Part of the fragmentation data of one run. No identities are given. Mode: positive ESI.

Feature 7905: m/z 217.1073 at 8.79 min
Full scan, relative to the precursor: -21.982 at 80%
45.0312 34
46.0668 100
55.0516 66
72.0795 34
83.0462 66
89.0174 34
98.9869 66
118.9185 34
124.9982 34
127.0743 66
143.0790 34
155.0765 34
155.1132 34
173.0786 34

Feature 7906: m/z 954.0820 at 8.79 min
84.0751 1
951.0120 3
951.0770 1
951.1118 3
951.1421 1
951.2244 1
951.2418 1
951.3154 1
951.4064 1
951.4324 2
951.7532 1
951.8486 1
952.2952 1
954.0826 100

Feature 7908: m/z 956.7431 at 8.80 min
104.1114 1
184.0762 1
858.9474 1
858.9721 1
859.0586 1
938.9318 1
939.0869 1
939.3453 1
951.2350 1
953.5248 2
953.6420 2
953.8676 1
955.2265 1
956.7472 100

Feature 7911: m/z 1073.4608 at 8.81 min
184.0724 1
781.1636 1
819.4433 1
1069.7598 1
1069.8517 1
1069.9667 1
1070.0862 2
1070.1229 2
1070.4907 2
1073.4767 100

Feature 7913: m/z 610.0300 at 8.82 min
70.0633 22
104.1041 22
129.1053 22
184.0759 100
184.0892 22
187.1409 11
201.1041 11
221.0759 22
281.0478 22
281.0619 22
355.0619 75
400.9986 22
489.0424 22
573.8995 22

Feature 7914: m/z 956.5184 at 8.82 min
951.6323 1
953.3237 1
953.3801 1
953.4061 1
953.4322 1
953.5276 1
953.6578 1
953.7099 1
953.7403 1
953.8878 1
954.5346 1
954.9688 1
956.5110 100

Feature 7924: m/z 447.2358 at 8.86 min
46.0640 14
60.0567 9
70.0633 100
112.0842 18
116.0750 9
171.1119 14
172.1115 9
175.1128 29
175.1296 14
199.1165 9
241.1416 9
338.1888 9
387.1881 14
387.2075 14

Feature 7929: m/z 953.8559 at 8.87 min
935.9138 1
948.2665 1
950.8906 1
950.9642 1
951.0162 1
951.0900 2
951.2156 4
951.3023 1
952.0912 1
952.1866 1
952.2170 1
953.8611 100

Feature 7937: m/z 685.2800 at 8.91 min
70.0668 1
176.0977 1
246.1202 2
263.1508 21
356.0714 1
429.0727 1
430.0775 1
430.1008 1
564.2687 3
598.2422 3
607.3019 15
641.2895 22
683.1410 1
685.2729 100

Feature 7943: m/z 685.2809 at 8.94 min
70.0645 1
246.1116 1
263.1465 24
429.0760 1
430.0925 2
564.2526 2
564.2792 3
598.2393 3
598.2634 3
607.3094 16
641.2936 20
668.2423 1
683.1674 1
685.2883 100

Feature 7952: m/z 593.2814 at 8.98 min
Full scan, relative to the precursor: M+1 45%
70.0634 100
72.0808 29
84.0366 29
86.0921 29
86.1025 79
87.0544 29
89.0547 29
104.1043 79
120.0755 50
184.0723 50
184.0838 50
276.0808 50
444.0734 79
465.1379 100

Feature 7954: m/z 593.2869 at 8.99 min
70.0634 9
72.0844 6
86.0934 3
102.0527 3
104.1028 3
129.0959 3
129.1326 3
184.0761 9
276.0995 9
444.1030 6
465.1500 9
465.1833 15
591.4775 6
593.2902 100

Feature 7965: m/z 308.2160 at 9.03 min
59.0590 79
70.0633 50
72.0796 100
76.0152 50
84.0392 50
102.0896 50
112.1095 79
119.1180 50
129.1374 50
162.0248 50
176.0830 50
184.0685 50
198.1085 50
222.1326 79

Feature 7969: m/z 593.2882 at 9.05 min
67.0398 2
70.0646 7
86.1000 3
97.0312 2
104.1015 2
129.1088 3
184.0611 3
184.0744 3
213.2020 3
276.0881 9
444.0650 3
465.1808 10
465.2020 3
593.2943 100

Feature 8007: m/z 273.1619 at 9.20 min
46.0669 100
57.0686 36
59.0547 36
70.0634 64
72.0772 64
84.0792 64
86.0960 64
87.0938 64
142.1011 64
169.0047 64
184.0686 100
185.0690 64
185.0919 64
255.1728 64

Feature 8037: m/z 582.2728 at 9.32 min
70.0645 4
104.0555 4
104.1057 5
136.0608 5
184.0723 100
198.0947 4
206.0586 5
250.0892 49
285.1242 5
298.0959 27
399.1412 37
582.2691 25

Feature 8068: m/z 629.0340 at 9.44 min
70.0656 79
86.0920 50
104.1056 79
184.0836 79
206.0504 100
222.0298 50
347.9907 50
374.0075 50
389.1092 50
389.1314 50
427.9588 50
433.0934 50
513.0407 50
531.0683 100

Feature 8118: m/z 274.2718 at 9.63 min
274.2695 100

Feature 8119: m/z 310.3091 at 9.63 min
120.0477 50
168.9662 50
176.9829 100
176.9998 100
184.0685 50

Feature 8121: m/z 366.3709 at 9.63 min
288.9309 100

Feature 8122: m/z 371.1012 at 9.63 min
73.0480 100
101.0600 100
129.0464 50
248.0754 50
266.9969 50

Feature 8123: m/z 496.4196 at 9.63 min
133.0842 100

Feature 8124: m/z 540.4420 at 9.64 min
89.0613 50
133.0810 100
177.1082 50
206.0586 50
327.1986 50
504.7800 50

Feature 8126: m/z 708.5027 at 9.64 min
206.0505 50
595.7707 50
663.4271 100
690.8876 50
708.5024 50

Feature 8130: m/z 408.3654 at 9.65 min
45.0341 100
86.0842 100
167.0247 100
195.1194 100

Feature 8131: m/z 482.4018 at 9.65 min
57.0728 50
89.0560 100
133.0745 50
206.0465 50
283.1747 100

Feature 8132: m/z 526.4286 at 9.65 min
89.0574 100
133.0777 50
133.0875 100
177.0951 50
221.1368 50
327.1884 100
327.2113 50
490.7942 50

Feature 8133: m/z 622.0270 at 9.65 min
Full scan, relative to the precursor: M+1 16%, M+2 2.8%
413.9705 1
477.9843 1
483.9568 1
539.9657 1
540.0016 3
540.0147 2
620.0712 1
620.1167 1
620.1377 3
622.0323 100

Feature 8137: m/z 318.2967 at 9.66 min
110.0701 100
172.0968 100
190.0938 100
270.2651 100

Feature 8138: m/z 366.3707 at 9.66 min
89.0560 100
97.0048 100
234.0782 100
306.9457 100

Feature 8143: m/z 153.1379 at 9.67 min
95.0823 100
96.0646 100

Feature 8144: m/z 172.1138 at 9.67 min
67.0535 100
70.0657 50

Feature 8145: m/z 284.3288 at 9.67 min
122.0234 100

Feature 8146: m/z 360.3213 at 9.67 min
186.0796 100

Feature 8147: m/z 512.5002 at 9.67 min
512.4938 100

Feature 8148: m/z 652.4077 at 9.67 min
133.0777 50
184.0704 50
448.9876 50
635.3824 100

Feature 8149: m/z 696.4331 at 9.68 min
696.4391 100

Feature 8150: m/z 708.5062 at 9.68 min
551.3427 50
663.4235 50
663.4705 100
672.7070 50

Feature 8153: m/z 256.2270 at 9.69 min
45.0350 100
70.0645 50
72.0760 50
88.0721 100
89.0560 50
91.0523 50
98.0901 50
107.0802 50
144.1284 50
158.9717 50

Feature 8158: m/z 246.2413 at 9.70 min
57.0685 33
69.0344 33
70.0669 67
88.0761 100
100.0707 33
106.0850 67
160.0792 33
174.0823 33
175.1036 67
201.0625 33
228.2457 33

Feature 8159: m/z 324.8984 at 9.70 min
46.0659 100
149.0194 100

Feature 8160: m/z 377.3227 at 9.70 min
133.0794 100
200.0356 100

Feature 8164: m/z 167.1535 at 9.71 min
93.0585 100
167.1574 100

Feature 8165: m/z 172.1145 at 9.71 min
67.0558 100
126.0723 100

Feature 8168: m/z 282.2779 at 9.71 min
120.0586 100

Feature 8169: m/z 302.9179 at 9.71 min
86.0908 100
112.1156 100

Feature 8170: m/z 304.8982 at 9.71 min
69.0707 100

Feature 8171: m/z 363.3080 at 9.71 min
88.0155 50
116.0463 100

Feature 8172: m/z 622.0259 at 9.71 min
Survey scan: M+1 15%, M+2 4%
539.9791 1
540.0150 1
620.0576 1
622.0256 100

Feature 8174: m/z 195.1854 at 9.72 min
45.0304 100
45.0351 100
46.0660 52
58.0686 52
89.0601 52
97.0741 52
108.0538 52
109.0406 52
122.0297 52
123.0845 52
131.0801 52
136.0461 52
136.0560 52
152.1249 100

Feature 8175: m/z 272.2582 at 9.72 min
58.0644 34
72.0892 66
75.0419 34
79.0565 34
86.0595 34
86.0934 34
104.0656 34
110.0952 34
167.9978 34
230.1370 66
231.1230 34
254.2420 100
254.2555 34
255.1278 66

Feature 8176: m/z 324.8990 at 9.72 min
46.0631 100
47.0642 52
97.0256 52
149.0143 52
149.0263 52
280.0856 52
280.8811 52

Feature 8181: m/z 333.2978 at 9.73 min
136.0576 100

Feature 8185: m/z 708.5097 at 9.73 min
607.4034 50
654.7549 50
663.4348 100
663.4601 50
663.5035 50
708.5029 50

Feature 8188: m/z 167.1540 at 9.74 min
94.0684 100
96.0660 100
110.0864 100
122.0561 100
167.1537 100

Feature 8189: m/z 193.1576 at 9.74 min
41.0362 100
59.0472 100
101.0191 100
175.0832 100

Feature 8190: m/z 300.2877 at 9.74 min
258.2798 100

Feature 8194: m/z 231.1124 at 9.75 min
170.0768 100
213.1094 100

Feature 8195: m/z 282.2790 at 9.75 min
152.0330 100

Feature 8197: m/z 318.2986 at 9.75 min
256.2579 100

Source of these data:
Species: Homo sapiens
Acquired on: ABI Sciex 6600 TripleTOF
Run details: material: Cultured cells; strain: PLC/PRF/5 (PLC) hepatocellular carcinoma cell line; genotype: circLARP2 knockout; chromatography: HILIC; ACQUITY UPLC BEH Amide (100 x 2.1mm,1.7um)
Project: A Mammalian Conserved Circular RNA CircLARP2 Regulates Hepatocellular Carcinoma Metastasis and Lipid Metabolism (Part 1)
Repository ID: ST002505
